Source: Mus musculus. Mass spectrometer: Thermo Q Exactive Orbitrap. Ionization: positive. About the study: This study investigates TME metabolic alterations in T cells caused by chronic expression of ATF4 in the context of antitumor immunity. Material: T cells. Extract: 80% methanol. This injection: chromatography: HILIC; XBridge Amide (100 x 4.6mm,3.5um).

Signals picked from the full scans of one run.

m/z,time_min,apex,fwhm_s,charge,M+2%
206.0272,5.99,3.1e4,38,-,-
225.2071,5.99,2.3e4,36,-,-
175.0340,5.99,2.3e4,31,-,-
435.3682,5.99,2.0e4,15,-,-
278.9537,5.99,1.8e4,14,-,-
114.8926,6.02,6.6e4,56,-,-
410.3729,6.02,5.0e4,10,-,-
187.1439,6.02,2.6e4,36,-,-
199.0388,6.02,2.4e4,27,-,-
120.0928,6.02,1.8e4,29,-,-
200.1755,6.02,1.8e4,22,-,-
181.0282,6.05,4.8e5,53,1,-
165.0507,6.05,4.5e5,50,-,-
104.9923,6.05,3.6e5,55,-,-
202.9690,6.05,2.2e5,109,-,-
303.1198,6.05,1.5e5,7,-,-
158.1650,6.05,1.2e5,46,-,-
186.9951,6.05,8.5e4,55,-,-
282.1905,6.05,8.4e4,7,-,-
225.0716,6.05,6.9e4,41,-,-
188.1755,6.05,6.4e4,50,-,-
161.0318,6.05,4.2e4,14,-,-
150.9765,6.05,3.8e4,56,-,-
210.1120,6.05,3.6e4,24,-,-
184.0452,6.05,2.7e4,57,-,-
197.0006,6.05,2.6e4,22,-,-
262.9774,6.05,2.5e4,22,-,-
224.0876,6.05,2.3e4,43,-,-
146.1591,6.05,2.2e4,15,-,-
304.7422,6.05,1.9e4,36,-,-
154.8802,6.05,1.9e4,43,-,-
190.1435,6.07,4.2e5,26,1,3
197.1031,6.07,1.0e5,14,-,-
176.1391,6.07,8.0e4,14,-,-
210.1347,6.07,7.4e4,19,-,-
200.0227,6.07,6.0e4,38,-,-
177.0059,6.07,5.4e4,12,-,-
167.0482,6.07,5.2e4,55,-,-
222.0049,6.07,5.2e4,27,-,-
170.8541,6.07,4.6e4,50,-,-
94.9295,6.07,4.2e4,39,-,-
183.1238,6.07,3.7e4,15,-,-
147.0528,6.07,2.7e4,46,-,-
188.8253,6.07,2.6e4,48,-,-
434.2769,6.07,2.4e4,9,-,-
65.0192,6.07,2.3e4,68,-,-
122.0635,6.07,2.1e4,53,-,-
152.0816,6.07,2.0e4,26,-,-
135.0027,6.07,1.8e4,31,-,-
170.0922,6.10,2.3e5,14,-,-
218.1747,6.10,2.0e5,24,-,-
241.0491,6.10,1.0e5,43,-,-
382.3055,6.10,9.5e4,7,-,-
111.0916,6.10,2.2e4,65,-,-
188.1391,6.10,2.0e4,45,-,-
183.1490,6.10,1.8e4,38,-,-
195.1490,6.10,1.8e4,12,-,-
434.3116,6.13,3.2e5,21,1,-
121.0395,6.13,1.7e5,22,1,-
132.0840,6.13,7.6e4,48,-,-
246.1807,6.13,7.0e4,7,-,-
166.0514,6.13,4.1e4,45,-,-
195.1853,6.13,4.1e4,12,-,-
199.0010,6.13,4.0e4,31,-,-
190.0972,6.13,3.8e4,89,-,-
272.1502,6.13,3.5e4,113,-,-
396.3568,6.13,3.2e4,7,-,-
244.1188,6.13,2.5e4,104,-,-
250.2275,6.13,2.5e4,7,-,-
99.0916,6.13,1.9e4,38,-,-
170.1286,6.13,1.8e4,21,-,-
154.0608,6.13,1.8e4,43,-,-
541.3468,6.13,1.7e4,9,-,-
214.1910,6.16,1.2e5,10,-,-
231.1236,6.16,6.0e4,33,-,-
140.0013,6.16,3.6e4,45,-,-
208.0749,6.16,1.9e4,21,-,-
215.1023,6.16,1.8e4,22,-,-
378.3329,6.19,8.1e4,9,-,-
168.0929,6.19,1.8e4,24,-,-
132.1426,6.22,3.2e4,43,-,-
74.0964,6.25,4.8e5,22,-,-
188.1279,6.25,1.4e5,38,-,-
170.1174,6.25,7.7e4,40,-,-
283.2374,6.25,4.0e4,12,-,-
142.1224,6.25,2.4e4,63,-,-
255.2426,6.25,2.4e4,7,-,-
184.1078,6.27,6.2e4,38,-,-
260.1854,6.27,5.6e4,34,-,-
213.1131,6.27,3.5e4,70,-,-
274.2009,6.27,2.2e4,12,-,-
105.0658,6.27,2.0e4,19,-,-
434.3116,6.30,5.1e5,7,-,-
200.1642,6.30,4.5e5,10,1,-
132.0968,6.30,3.4e5,53,-,-
376.2583,6.30,2.3e5,7,-,-
178.1223,6.30,1.5e5,24,1,-
382.3058,6.30,1.0e5,10,-,-
155.1541,6.30,8.7e4,9,-,-
300.2010,6.30,6.4e4,5,-,-
194.0095,6.30,6.1e4,41,-,-
156.1381,6.30,5.0e4,10,-,-
115.1229,6.30,4.7e4,12,-,-
256.1748,6.30,4.5e4,10,-,-
196.0066,6.30,4.4e4,43,-,-
84.0573,6.30,3.9e4,51,-,-
91.9663,6.30,3.6e4,45,-,-
239.1486,6.30,3.5e4,14,-,-
219.1781,6.30,2.5e4,21,-,-
164.1280,6.30,2.0e4,19,-,-
118.0820,6.33,8.1e4,82,-,-
132.1192,6.36,8.5e4,33,-,-
132.1130,6.36,5.5e4,33,-,-
267.2065,6.36,3.1e4,9,-,-
163.0863,6.36,2.0e4,28,-,-
200.1755,6.39,3.1e4,10,-,-
84.0637,6.42,2.4e5,332,-,-
174.1486,6.42,7.0e4,12,-,-
118.0826,6.45,6.9e4,34,-,-
209.9870,6.45,5.4e4,45,-,-
188.0916,6.45,2.5e4,19,-,-
81.0472,6.45,2.0e4,10,-,-
186.0871,6.45,1.7e4,21,-,-
132.0972,6.48,3.3e5,62,-,-
212.1642,6.48,2.7e4,80,-,-
104.0528,6.48,2.2e4,108,-,-
118.1007,6.48,2.1e4,24,-,-
368.3264,6.51,8.1e4,10,-,-
132.0854,6.51,8.0e4,19,-,-
154.1224,6.51,4.2e4,12,-,-
166.0933,6.51,3.5e4,27,-,-
172.1461,6.51,3.1e4,12,-,-
722.0133,6.51,1.8e4,21,-,-
376.2584,6.53,9.8e4,12,1,-
731.9975,6.53,8.4e4,43,-,-
198.0103,6.53,6.8e4,48,-,-
737.9887,6.53,5.6e4,38,-,-
211.9840,6.53,4.7e4,39,-,-
174.1317,6.53,4.5e4,29,-,-
137.0458,6.53,3.9e4,126,-,-
159.0996,6.53,2.3e4,110,-,-
168.9605,6.53,2.3e4,43,-,-
214.1182,6.53,2.1e4,40,-,-
198.2088,6.56,9.2e4,7,-,-
153.1383,6.56,3.2e4,17,-,-
148.0425,6.56,3.1e4,29,-,-
242.1746,6.56,2.2e4,69,-,-
300.2773,6.59,4.5e5,9,2,-
599.5475,6.59,1.1e5,7,-,-
220.1328,6.59,3.2e4,204,-,-
198.1487,6.59,2.3e4,33,-,-
105.0902,6.59,2.2e4,19,-,-
160.1160,6.59,1.7e4,43,-,-
609.0559,6.62,5.6e4,19,1,-
209.1281,6.62,4.8e4,165,-,-
231.1124,6.62,4.4e4,123,-,-
720.0166,6.62,4.1e4,36,-,-
200.1279,6.62,2.8e4,63,-,-
190.0860,6.62,2.1e4,50,-,-
241.2034,6.65,1.9e5,7,-,-
142.1590,6.65,1.6e5,10,-,-
231.1700,6.65,1.6e5,72,-,-
874.0706,6.65,1.3e5,17,1,71
733.9944,6.65,1.0e5,41,-,-
160.0966,6.65,6.8e4,109,-,-
608.0582,6.65,6.6e4,15,-,-
243.1700,6.65,3.4e4,29,-,-
716.0225,6.65,3.2e4,41,-,-
255.1700,6.65,3.2e4,55,-,-
232.0435,6.65,2.9e4,15,-,-
664.0561,6.65,2.1e4,14,-,-
196.1331,6.65,2.0e4,41,-,-
551.0614,6.68,1.6e5,17,-,-
499.0565,6.68,1.4e5,17,-,-
185.0919,6.68,8.4e4,55,-,-
871.0756,6.68,7.8e4,19,-,-
227.0811,6.68,4.5e4,22,-,-
201.1232,6.68,4.4e4,51,-,-
729.9999,6.68,4.2e4,43,-,-
395.0469,6.68,3.9e4,20,-,-
153.0657,6.68,3.1e4,130,-,-
713.1290,6.68,2.9e4,19,-,-
226.1799,6.68,2.8e4,56,-,-
549.0639,6.68,2.7e4,14,-,-
205.1182,6.68,2.6e4,29,-,-
167.0372,6.68,2.4e4,14,-,-
715.1258,6.68,2.4e4,15,-,-
711.1315,6.68,2.4e4,21,-,-
222.1233,6.68,2.1e4,60,-,-
186.0872,6.68,2.1e4,31,-,-
163.1116,6.68,2.0e4,22,-,-
188.0916,6.68,1.9e4,26,-,-
707.0739,6.70,3.9e5,22,1,-
340.0466,6.70,3.5e5,22,-,-
124.0393,6.70,2.6e5,363,-,-
721.0533,6.70,2.4e5,20,-,-
336.0526,6.70,2.1e5,22,-,-
446.0531,6.70,2.0e5,17,-,-
444.0561,6.70,1.7e5,19,1,-
227.1387,6.70,1.7e5,50,1,-
